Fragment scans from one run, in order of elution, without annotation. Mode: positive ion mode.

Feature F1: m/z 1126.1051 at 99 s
118.065 14
188.068 45
189.074 21
205.096 100
205.152 11
206.098 28
207.099 12
243.049 11
249.062 15
1049.637 11

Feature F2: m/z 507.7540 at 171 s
116.072 24
155.079 29
195.085 27
286.139 100
287.136 27
321.212 19
365.152 21
381.208 26
383.193 64
440.204 25

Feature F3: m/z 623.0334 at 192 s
164.924 19
186.121 19
217.073 19
269.934 20
290.931 20
313.161 21
378.669 26
475.992 24
540.000 47
623.030 100

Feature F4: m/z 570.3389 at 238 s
68.904 15
156.073 13
184.073 100
185.074 12
187.080 13
316.958 12
321.244 13
356.116 13
406.983 14
435.115 12

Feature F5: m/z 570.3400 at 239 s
133.068 12
147.083 13
184.072 100
185.074 18
187.105 11
219.962 11
234.118 11
258.104 12
358.969 12
509.099 11

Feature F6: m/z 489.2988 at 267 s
161.021 24
212.094 22
213.207 23
246.171 20
343.005 21
412.504 22
413.258 21
470.277 35
484.695 22
489.299 100

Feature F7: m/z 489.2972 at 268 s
136.075 21
207.099 23
255.054 21
257.118 23
275.983 23
391.962 25
413.271 23
431.387 22
470.283 50
489.298 100

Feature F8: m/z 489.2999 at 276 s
171.118 15
265.096 16
282.938 16
322.074 16
369.190 16
413.265 30
470.286 19
471.291 16
471.305 17
489.300 100

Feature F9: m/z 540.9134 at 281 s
153.000 23
202.954 28
210.066 23
352.946 100
353.949 24
354.943 88
379.032 71
381.029 50
538.913 37
540.912 37

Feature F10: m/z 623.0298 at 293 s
164.916 21
229.118 19
264.265 21
317.207 20
333.950 18
349.969 22
380.012 19
477.997 24
523.129 22
623.035 100

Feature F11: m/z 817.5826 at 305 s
176.062 14
184.073 83
233.046 18
337.270 15
355.262 55
356.277 19
372.966 16
373.272 100
374.275 51
387.316 14

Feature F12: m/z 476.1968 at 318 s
136.924 14
165.166 14
195.961 16
213.972 22
231.977 20
319.194 37
335.159 15
337.203 100
338.207 26
355.216 30

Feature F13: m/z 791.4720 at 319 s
184.074 19
263.235 28
271.223 12
281.248 38
298.272 100
299.272 24
303.226 20
396.237 13
417.160 28
435.175 15

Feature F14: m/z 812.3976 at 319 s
281.244 12
298.274 34
299.276 11
303.227 100
304.233 23
337.204 11
417.161 46
418.166 9
435.168 29
437.189 17

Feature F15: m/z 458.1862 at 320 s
119.086 37
125.930 16
154.953 17
303.234 19
319.193 38
337.204 100
337.255 14
338.211 16
355.213 54
356.218 22

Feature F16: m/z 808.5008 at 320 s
154.164 16
263.237 15
281.252 25
282.244 15
298.270 100
298.812 13
299.272 18
395.281 19
417.163 21
437.198 14

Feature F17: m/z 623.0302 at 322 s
122.151 40
149.042 35
241.178 38
282.277 70
437.188 72
511.087 36
540.006 46
541.012 38
567.121 35
623.028 100

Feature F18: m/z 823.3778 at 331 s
184.074 19
356.825 9
409.180 14
415.197 9
437.191 100
438.199 34
439.193 24
440.192 12
452.234 9
571.053 10

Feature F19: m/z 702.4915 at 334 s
184.072 40
185.075 4
288.070 2
288.289 100
289.291 20
339.287 4
437.194 4

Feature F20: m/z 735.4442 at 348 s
138.056 10
174.922 9
184.071 26
316.318 12
321.244 9
324.290 9
421.244 10
437.192 100
438.195 46
439.196 11

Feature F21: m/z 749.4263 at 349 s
119.086 14
184.072 27
249.189 14
335.215 19
337.108 21
337.244 17
339.304 16
437.192 100
438.198 41
439.192 16

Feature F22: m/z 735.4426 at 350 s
133.082 7
184.075 25
221.166 7
246.068 6
318.303 6
319.184 7
321.232 9
437.193 100
438.198 15
483.112 7

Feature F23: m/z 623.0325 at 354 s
178.019 42
179.998 53
193.087 49
284.025 43
322.244 72
363.214 41
475.212 60
484.699 62
540.003 51
623.028 100

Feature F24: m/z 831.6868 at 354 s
125.035 10
162.049 11
184.073 100
185.068 11
281.182 10
437.191 14
457.198 10
524.071 11
593.998 15
831.691 14

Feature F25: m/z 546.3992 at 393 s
133.089 21
177.109 27
184.073 100
184.101 17
185.082 38
242.280 19
247.204 27
291.233 29
301.140 20
318.212 19

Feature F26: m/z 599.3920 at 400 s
133.086 37
177.113 14
245.224 10
301.140 100
302.141 31
319.165 12
319.222 28
321.239 54
323.244 10
341.305 13

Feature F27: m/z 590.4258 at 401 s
121.068 27
133.086 95
134.088 25
147.082 36
177.110 37
184.071 55
247.201 100
248.208 30
291.229 93
292.233 39

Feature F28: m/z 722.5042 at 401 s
133.086 33
177.110 19
184.073 100
185.082 14
247.209 15
273.222 15
291.229 56
526.286 16
577.521 19
666.475 20

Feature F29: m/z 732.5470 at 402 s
133.085 24
177.109 16
184.072 100
185.076 9
265.164 7
301.138 6
337.269 7
339.292 10
341.301 8
547.332 7

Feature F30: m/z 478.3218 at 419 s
130.159 8
138.058 8
167.090 7
264.267 9
279.242 9
306.942 9
337.210 8
359.240 7
434.257 9
478.318 100

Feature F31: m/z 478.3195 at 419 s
169.083 6
207.102 6
279.119 6
307.123 5
406.342 6
434.256 11
457.215 6
470.189 7
475.371 6
478.320 100

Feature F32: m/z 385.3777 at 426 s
123.115 12
184.070 16
194.114 12
239.246 8
247.079 8
264.262 7
297.306 7
324.260 7
324.325 100
325.328 22

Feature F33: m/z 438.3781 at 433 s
133.085 100
134.087 29
138.949 20
140.072 23
155.010 51
177.114 23
239.145 33
239.169 18
341.305 43
342.303 19

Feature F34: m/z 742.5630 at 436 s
164.007 23
179.985 10
184.074 100
559.244 9
577.513 15
601.509 28
602.524 11
602.568 12
603.527 26
604.539 15

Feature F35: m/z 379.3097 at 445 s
59.946 18
122.070 14
148.121 15
165.126 14
171.115 13
182.084 14
185.079 13
303.133 13
317.199 14
379.309 100

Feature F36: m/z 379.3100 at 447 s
105.104 9
112.114 9
184.070 14
196.095 8
215.089 9
228.189 9
295.157 8
338.181 10
362.741 11
379.311 100

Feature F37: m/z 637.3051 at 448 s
257.054 13
270.313 12
337.018 12
393.086 14
525.177 39
526.186 12
581.243 100
582.247 19
633.273 11
637.304 37

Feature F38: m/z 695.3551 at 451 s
147.005 9
184.072 100
195.082 9
362.271 11
504.346 10
581.237 21
582.240 10
583.237 8
637.303 15
639.349 9

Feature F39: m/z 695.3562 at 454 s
184.072 100
311.282 6
551.501 16
581.239 18
582.239 11
637.302 20
638.316 8
639.313 7
659.276 9
693.460 13

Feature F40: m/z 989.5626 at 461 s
147.124 12
351.247 21
353.266 14
354.280 10
456.424 11
458.401 11
659.288 100
659.369 14
660.290 23
661.300 12

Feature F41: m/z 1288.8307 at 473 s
184.071 30
259.171 20
637.301 38
656.336 19
659.408 16
758.568 100
759.566 33
760.575 28
1272.925 17
1281.457 17

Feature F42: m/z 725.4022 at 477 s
184.072 100
185.076 6
186.075 6
307.295 6
337.268 24
339.289 13
390.279 6
585.482 6
666.493 8
667.482 6

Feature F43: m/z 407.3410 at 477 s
120.084 8
122.105 8
125.004 10
184.076 35
242.770 7
244.066 9
264.266 13
291.256 7
369.663 8
407.339 100

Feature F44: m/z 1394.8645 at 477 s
126.104 12
184.072 14
366.140 20
693.604 13
755.529 13
758.570 100
758.690 12
759.561 89
760.577 21
761.597 12

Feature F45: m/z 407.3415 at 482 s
105.068 4
122.068 6
124.997 6
184.072 20
213.010 4
250.169 4
263.274 4
331.307 5
383.975 5
407.340 100

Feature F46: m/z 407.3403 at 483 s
121.081 4
141.092 4
172.023 4
182.082 8
184.073 12
185.072 5
264.263 7
277.183 4
405.327 4
407.341 100

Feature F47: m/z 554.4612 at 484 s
133.085 100
177.111 22
189.127 18
211.238 17
285.105 18
286.310 24
301.210 28
327.195 20
387.840 20
419.180 28

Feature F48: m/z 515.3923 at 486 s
109.107 13
202.128 17
204.086 16
237.172 14
258.281 12
259.136 12
284.253 13
330.129 14
402.763 13
515.391 100

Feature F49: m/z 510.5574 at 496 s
139.118 18
241.202 17
258.278 35
283.335 16
308.252 16
398.089 18
451.409 18
473.841 17
508.580 17
510.560 100

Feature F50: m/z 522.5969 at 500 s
184.075 7
284.247 4
341.141 5
383.344 5
413.307 4
465.378 6
465.515 6
480.276 5
512.558 4
522.594 100

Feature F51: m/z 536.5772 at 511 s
112.112 11
173.077 12
196.101 11
210.113 12
264.270 24
269.301 12
282.318 18
283.279 11
286.318 22
536.576 100

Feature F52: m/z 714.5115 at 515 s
93.952 4
116.004 3
127.838 3
177.121 4
184.073 100
185.074 5
573.484 10
574.494 4
577.518 10
676.266 7

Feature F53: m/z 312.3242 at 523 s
95.088 15
111.116 13
116.105 19
130.121 12
143.117 12
173.057 12
196.170 11
271.123 12
310.307 15
312.323 100

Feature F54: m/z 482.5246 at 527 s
180.782 11
226.254 22
241.222 10
254.283 18
258.277 10
281.995 11
282.309 12
464.519 18
480.509 100
482.525 79

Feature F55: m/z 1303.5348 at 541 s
447.180 14
622.296 14
675.515 24
676.519 38
677.518 40
678.526 18
679.363 100
679.429 14
680.367 54
685.458 20

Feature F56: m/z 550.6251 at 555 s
109.101 14
112.898 16
130.056 12
254.244 12
282.279 12
284.292 14
380.395 12
436.446 12
503.405 22
550.626 100

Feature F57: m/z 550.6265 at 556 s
98.991 14
130.086 12
174.150 21
228.234 13
254.283 13
264.262 13
282.313 18
510.560 20
547.438 15
550.627 100

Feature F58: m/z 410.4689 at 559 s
135.071 11
135.114 8
183.137 9
184.071 12
185.079 10
186.221 10
242.281 9
243.291 8
266.272 8
410.470 100

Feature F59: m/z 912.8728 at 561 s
259.173 8
376.352 9
377.312 9
415.166 9
434.356 9
471.231 11
494.564 100
495.567 46
558.547 12
559.559 9

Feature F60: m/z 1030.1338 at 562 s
225.005 7
367.070 6
494.566 100
494.852 7
495.570 54
495.861 8
496.568 20
497.589 6
521.512 6
744.567 7

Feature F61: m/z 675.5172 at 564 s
121.099 17
196.145 19
197.113 15
221.140 15
247.260 13
321.238 33
377.261 36
673.524 13
673.602 14
675.516 100

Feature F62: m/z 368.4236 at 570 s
99.044 10
102.094 10
124.999 9
127.146 9
135.117 9
149.134 9
184.072 14
284.300 9
324.328 9
368.424 100

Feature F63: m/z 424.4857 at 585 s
135.118 12
202.219 19
226.175 11
226.251 10
254.279 9
257.303 12
270.313 13
408.468 9
409.477 9
424.484 100

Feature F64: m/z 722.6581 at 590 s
121.088 9
184.073 100
185.078 20
410.470 14
494.564 13
542.495 26
666.481 88
667.479 20
720.560 11
722.655 27

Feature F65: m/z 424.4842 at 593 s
123.121 5
127.126 7
186.221 9
198.216 11
200.235 9
202.208 8
228.267 6
257.299 6
408.444 8
424.486 100

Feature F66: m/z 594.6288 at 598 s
252.270 18
254.287 7
264.269 100
265.269 27
282.279 38
282.326 11
283.279 9
293.303 7
494.567 8
578.620 7

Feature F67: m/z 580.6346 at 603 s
94.074 16
249.080 15
254.285 43
268.298 27
282.315 100
283.316 26
482.523 20
492.553 25
493.555 16
536.574 36

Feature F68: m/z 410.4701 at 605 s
109.102 14
112.116 11
166.154 11
183.172 13
186.078 11
233.227 17
266.162 11
393.380 13
408.335 13
410.470 100

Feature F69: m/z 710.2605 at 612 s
85.086 23
164.006 45
184.071 58
440.517 23
494.566 28
667.233 100
668.242 61
669.237 45
669.444 25
685.246 27

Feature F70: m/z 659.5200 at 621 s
124.085 34
125.070 12
165.092 13
321.231 13
438.507 12
494.556 12
639.617 15
656.492 29
657.496 18
659.519 100

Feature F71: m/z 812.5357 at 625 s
105.031 11
184.072 75
185.076 12
207.995 100
258.283 12
605.549 14
750.575 15
751.518 12
809.591 11
810.581 16

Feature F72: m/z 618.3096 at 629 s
315.055 12
333.064 78
334.068 7
335.066 30
521.223 100
522.226 31
523.215 49
524.220 11
578.286 8
616.545 13

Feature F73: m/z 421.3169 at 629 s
132.102 14
171.135 12
200.196 15
206.082 14
256.292 11
273.159 12
361.310 12
362.164 16
366.368 12
421.318 100

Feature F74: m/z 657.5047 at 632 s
99.092 11
124.088 13
157.125 11
233.118 10
265.251 13
356.423 11
385.202 11
602.555 12
655.686 14
657.508 100

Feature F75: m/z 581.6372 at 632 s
132.098 14
254.282 100
255.286 27
256.266 14
270.308 14
282.312 87
283.319 23
492.552 20
493.542 21
510.556 22

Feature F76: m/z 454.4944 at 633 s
87.022 7
141.127 7
166.063 7
226.254 21
230.248 20
254.280 12
255.290 14
436.480 17
452.516 100
454.496 88

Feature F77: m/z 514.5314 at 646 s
254.283 22
255.289 18
258.273 13
283.317 12
287.307 11
511.419 11
511.563 100
512.520 24
512.562 41
514.532 69

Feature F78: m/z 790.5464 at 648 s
120.966 13
164.010 26
184.073 100
185.075 15
438.504 22
439.514 13
605.554 16
649.515 13
788.518 16
790.553 31

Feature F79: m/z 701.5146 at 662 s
104.122 6
184.024 7
184.101 100
185.105 7
267.303 6
560.592 7
685.532 9
686.556 11
691.174 6
701.519 30

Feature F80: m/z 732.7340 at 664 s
89.086 14
165.212 14
184.128 100
496.414 12
607.568 20
686.649 20
687.653 57
687.823 15
688.656 81
689.666 21

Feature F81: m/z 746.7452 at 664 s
184.129 100
185.132 21
551.495 21
603.725 20
663.651 23
663.727 16
664.661 17
685.640 19
744.837 19
745.055 17

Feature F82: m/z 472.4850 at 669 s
139.108 12
201.160 13
225.792 15
254.287 15
280.301 11
429.319 12
469.515 11
470.379 21
470.517 15
472.488 100

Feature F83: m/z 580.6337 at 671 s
240.264 13
254.282 100
255.287 19
282.312 100
283.317 27
492.543 23
493.542 22
510.557 14
578.658 15
580.635 9

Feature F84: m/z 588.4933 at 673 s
100.079 17
268.293 16
333.201 15
417.247 14
458.115 15
459.315 15
469.075 18
586.537 15
586.596 20
588.494 100

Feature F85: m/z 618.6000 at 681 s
144.080 17
177.111 19
239.147 21
258.270 17
264.268 32
282.319 24
284.293 20
563.526 15
616.588 21
618.597 100

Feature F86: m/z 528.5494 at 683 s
125.102 16
238.254 14
259.213 15
266.292 16
332.198 16
510.378 14
525.575 37
526.535 56
526.583 47
528.547 100

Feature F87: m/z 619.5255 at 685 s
124.089 21
239.144 29
254.288 22
282.311 23
312.324 16
380.314 21
574.839 17
617.514 16
617.609 29
619.526 100

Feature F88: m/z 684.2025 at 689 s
167.059 29
264.273 21
355.068 53
356.070 20
357.066 29
359.026 100
429.090 45
430.092 33
616.489 19
619.525 29

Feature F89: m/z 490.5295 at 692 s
109.101 16
132.098 15
242.281 19
268.254 17
270.312 25
273.252 16
279.288 15
475.236 20
487.183 16
490.527 100

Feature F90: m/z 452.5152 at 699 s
91.054 5
111.116 5
209.114 6
226.246 6
254.284 11
282.318 6
286.307 8
413.278 5
450.426 6
452.517 100

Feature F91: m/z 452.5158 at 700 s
135.008 5
151.145 10
184.200 4
214.250 8
254.280 12
258.275 4
404.271 5
408.458 7
432.381 4
452.515 100

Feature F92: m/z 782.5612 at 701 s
184.071 100
259.167 12
466.539 13
508.581 17
551.340 12
597.466 14
721.464 14
780.542 23
780.827 20
782.557 15

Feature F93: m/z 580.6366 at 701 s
240.271 7
254.282 100
255.283 24
282.314 71
283.314 23
492.546 24
493.549 12
510.568 9
520.579 8
580.636 13

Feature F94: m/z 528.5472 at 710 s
95.084 6
161.134 7
270.310 6
273.307 7
283.318 12
321.232 6
525.575 17
526.529 8
526.582 14
528.547 100

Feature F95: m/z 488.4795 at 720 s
95.083 54
125.100 52
175.096 48
218.191 62
232.203 52
256.293 49
270.310 46
485.541 48
486.505 77
488.481 100

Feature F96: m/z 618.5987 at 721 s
125.075 17
174.998 21
236.233 19
264.266 50
284.296 26
421.475 25
466.538 28
615.550 20
616.548 22
618.597 100

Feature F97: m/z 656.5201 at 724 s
130.161 13
282.096 10
283.271 12
297.279 12
382.283 10
383.290 11
419.310 10
588.529 100
589.535 19
589.652 10

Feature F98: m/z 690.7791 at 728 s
108.065 22
124.085 24
142.944 21
161.136 22
164.013 21
466.532 50
472.361 21
688.619 47
688.674 27
690.784 100

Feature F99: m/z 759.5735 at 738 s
184.073 100
185.074 5
253.068 5
509.557 5
551.515 7
647.449 5
723.142 5
756.814 5
757.569 5
759.579 25

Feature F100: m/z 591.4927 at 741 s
176.072 19
254.278 17
268.303 16
282.311 39
538.589 25
588.532 41
588.612 17
589.531 66
589.585 18
591.497 100

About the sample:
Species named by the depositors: Pseudomonas aeruginosa group
Instrument: maXis
Sample: material: sputum culture in artificial CF medium; setting: pH 5
Title: WinCF pH Experiments
MassIVE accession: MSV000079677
